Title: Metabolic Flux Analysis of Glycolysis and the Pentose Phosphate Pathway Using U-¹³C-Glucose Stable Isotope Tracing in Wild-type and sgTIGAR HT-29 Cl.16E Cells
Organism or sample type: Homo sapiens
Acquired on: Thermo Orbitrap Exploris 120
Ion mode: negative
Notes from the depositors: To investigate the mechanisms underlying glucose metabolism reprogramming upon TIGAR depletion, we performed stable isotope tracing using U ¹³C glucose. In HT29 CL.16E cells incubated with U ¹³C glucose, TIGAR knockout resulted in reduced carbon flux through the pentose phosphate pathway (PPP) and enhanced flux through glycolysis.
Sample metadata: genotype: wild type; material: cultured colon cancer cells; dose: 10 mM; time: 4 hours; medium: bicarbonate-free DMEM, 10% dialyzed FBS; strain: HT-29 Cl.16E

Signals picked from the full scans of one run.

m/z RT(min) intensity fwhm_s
238.9104 5.92 2.0e5 6
265.0426 5.92 1.6e6 3
85.0295 5.93 6.7e5 1
116.9286 5.93 5.6e5 7
132.0293 5.93 4.6e5 1
134.8947 5.93 3.9e5 2
73.0206 5.93 1.1e6 3
72.0172 5.93 7.7e5 1
89.0429 5.93 3.2e5 1
132.0294 5.94 1.3e6 1
88.0395 5.94 8.7e5 1
176.0192 5.94 3.0e5 1
74.0240 5.94 5.4e5 2
296.0565 5.94 5.0e5 2
134.0360 5.94 2.4e5 1
342.8954 5.94 2.3e5 6
365.5200 5.94 2.2e5 2
141.0170 5.95 1.6e6 1
114.0189 5.95 4.9e5 2
282.9577 5.95 4.8e5 6
364.9608 5.95 2.2e5 5
200.9546 5.95 2.1e5 2
133.0327 5.96 1.2e6 2
112.0122 5.96 1.0e6 3
173.0092 5.96 9.9e5 3
177.0226 5.96 8.4e5 3
178.0259 5.96 5.5e5 3
146.9660 5.96 3.4e5 4
179.0293 5.96 2.1e5 2
132.0295 5.96 1.8e6 2
88.0396 5.96 1.4e6 3
87.0362 5.96 1.3e6 2
131.0261 5.96 9.4e5 3
89.0429 5.96 6.7e5 2
114.0189 5.96 5.4e5 2
134.0361 5.96 3.4e5 1
115.0222 5.96 3.3e5 2
327.0705 5.97 3.0e5 3
122.9852 5.97 2.4e5 1
195.0329 5.97 2.2e5 1
141.0169 5.98 1.8e6 2
178.9727 5.98 2.9e5 5
545.1048 5.98 2.9e5 9
567.0868 5.98 2.9e5 1
583.0608 5.98 2.0e5 2
114.0191 5.98 1.8e5 2
728.1710 5.98 3.5e5 8
766.1268 5.98 1.9e5 2
668.1506 5.99 2.8e5 7
89.0244 5.99 9.0e5 1
122.9853 5.99 8.2e5 1
280.0356 5.99 8.1e5 6
387.1173 5.99 5.3e5 4
130.0874 5.99 2.9e5 64
134.0370 5.99 2.1e5 1
744.1449 5.99 2.1e5 4
630.1939 6.00 1.4e6 7
119.0171 6.00 1.0e6 7
813.2605 6.00 9.9e5 6
145.0619 6.00 8.8e5 1
72.0172 6.00 6.8e5 7
171.0410 6.00 3.7e5 1
170.0474 6.00 3.0e5 5
851.2163 6.00 2.9e5 7
91.0311 6.00 2.4e5 6
975.3472 6.00 2.3e5 3
306.0766 6.00 2.2e5 11
192.0617 6.00 9.6e5 2
646.1678 6.00 8.9e5 6
996.3260 6.00 4.9e5 5
548.1908 6.00 4.6e5 3
195.0331 6.00 4.0e5 3
73.0407 6.00 2.4e5 1
147.0299 6.00 1.9e5 11
74.0248 6.01 1.9e6 2
141.0170 6.01 1.8e6 2
202.0788 6.01 1.1e6 5
89.0244 6.01 1.0e6 1
829.2339 6.01 6.6e5 5
88.0404 6.01 5.5e5 7
193.0651 6.01 4.4e5 2
731.2569 6.01 4.1e5 4
205.0740 6.01 4.1e5 1
1012.2993 6.01 3.8e5 4
914.3228 6.01 2.5e5 4
153.0306 6.01 2.1e5 2
90.0278 6.01 2.1e5 7
111.0088 6.01 1.6e6 3
145.0619 6.01 1.3e6 2
974.3437 6.01 6.8e5 4
425.1459 6.01 4.2e5 4
201.0710 6.01 3.4e5 5
74.9998 6.01 2.9e5 5
92.0345 6.01 2.8e5 7
88.9880 6.01 2.2e5 7
408.0116 6.02 1.4e6 3
192.0618 6.02 8.7e5 1
122.9853 6.02 8.2e5 2
203.0866 6.02 5.6e5 4
410.0183 6.02 4.6e5 2
690.2168 6.02 2.8e5 6
159.0776 6.02 2.5e5 2
207.0808 6.02 2.3e5 2
402.9949 6.02 1.4e6 3
185.0568 6.02 5.6e5 2
102.0561 6.02 1.9e5 30
116.0071 6.03 1.1e6 2
128.0354 6.03 4.7e5 4
195.0331 6.03 3.9e5 2
814.2641 6.03 2.6e5 6
111.0088 6.03 1.7e6 2
89.0244 6.03 9.7e5 2
72.9931 6.03 6.8e5 7
168.9893 6.03 4.7e5 8
1034.2807 6.03 2.1e5 5
246.0205 6.03 1.8e5 8
134.0369 6.04 8.1e5 1
73.0206 6.04 7.7e5 5
246.0731 6.04 3.3e5 2
480.9820 6.04 1.9e5 3
175.0360 6.05 4.9e5 2
750.1533 6.05 2.3e5 6
895.2630 6.05 2.1e5 7
177.0427 6.05 1.9e5 2
71.0139 6.05 1.7e6 5
327.0705 6.05 2.6e5 3
133.0176 6.05 1.8e5 4
195.0330 6.06 3.1e5 1
529.1310 6.07 5.7e5 6
712.1972 6.07 5.2e5 8
116.9286 6.07 4.6e5 6
154.0622 6.07 4.3e5 7
203.0231 6.07 2.9e5 12
141.0170 6.08 1.8e6 8
204.9883 6.08 2.3e5 11
259.0224 6.09 1.2e6 4
89.0244 6.09 6.7e5 2
567.0870 6.09 2.4e5 6
551.1130 6.10 2.4e5 5
72.9931 6.10 3.6e5 3
89.0244 6.11 6.4e5 4
111.0088 6.12 1.1e6 1
168.9893 6.12 4.4e5 2
319.0436 6.13 2.5e5 2
96.9601 6.13 1.8e6 1
116.0071 6.13 4.3e5 2
71.0139 6.14 9.2e5 1
173.0091 6.14 5.1e5 2
349.0541 6.14 2.0e5 2
236.9880 6.14 5.9e5 3
175.0158 6.14 2.9e5 1
238.9947 6.14 2.2e5 2
112.0122 6.14 1.1e6 1
87.0087 6.14 5.7e5 2
516.1068 6.14 3.7e5 2
134.8947 6.14 3.7e5 2
114.0188 6.14 3.6e5 1
129.0194 6.14 2.8e5 2
85.0295 6.14 2.8e5 1
289.1154 6.14 2.5e5 2
115.0222 6.14 2.2e5 1
439.0964 6.14 1.9e5 3
216.9093 6.15 8.0e5 1
363.0100 6.15 4.4e5 1
275.0076 6.15 2.3e5 1
353.8990 6.15 2.1e5 2
377.9935 6.16 6.7e5 2
97.9595 6.16 5.2e5 1
176.9169 6.16 4.3e5 2
617.8918 6.16 4.2e5 1
336.8589 6.16 3.7e5 2
456.8080 6.16 3.2e5 2
260.8395 6.16 3.0e5 1
200.9451 6.16 2.6e5 2
79.9573 6.16 2.5e5 2
261.8349 6.16 2.5e5 1
737.8419 6.16 2.4e5 1
218.9052 6.16 1.8e5 2
179.8826 6.17 1.2e6 2
295.8936 6.17 3.1e5 2
195.9269 6.17 2.8e5 1
497.9428 6.17 2.6e5 2
236.8837 6.17 2.6e5 1
174.9374 6.17 1.3e6 2
196.8853 6.17 8.7e5 2
134.8947 6.17 5.4e5 2
519.9243 6.17 2.3e5 2
118.9421 6.17 2.0e5 3
249.0381 6.18 4.8e5 2
200.9451 6.18 3.5e5 2
252.9148 6.18 3.2e5 2
260.8733 6.18 2.8e5 3
156.9269 6.18 2.1e5 2
337.0405 6.18 1.9e5 2
294.9934 6.18 1.2e6 2
599.1119 6.18 7.2e5 3
173.0091 6.18 5.6e5 1
137.0277 6.18 5.1e5 1
297.0002 6.18 4.5e5 2
593.0917 6.18 4.4e5 2
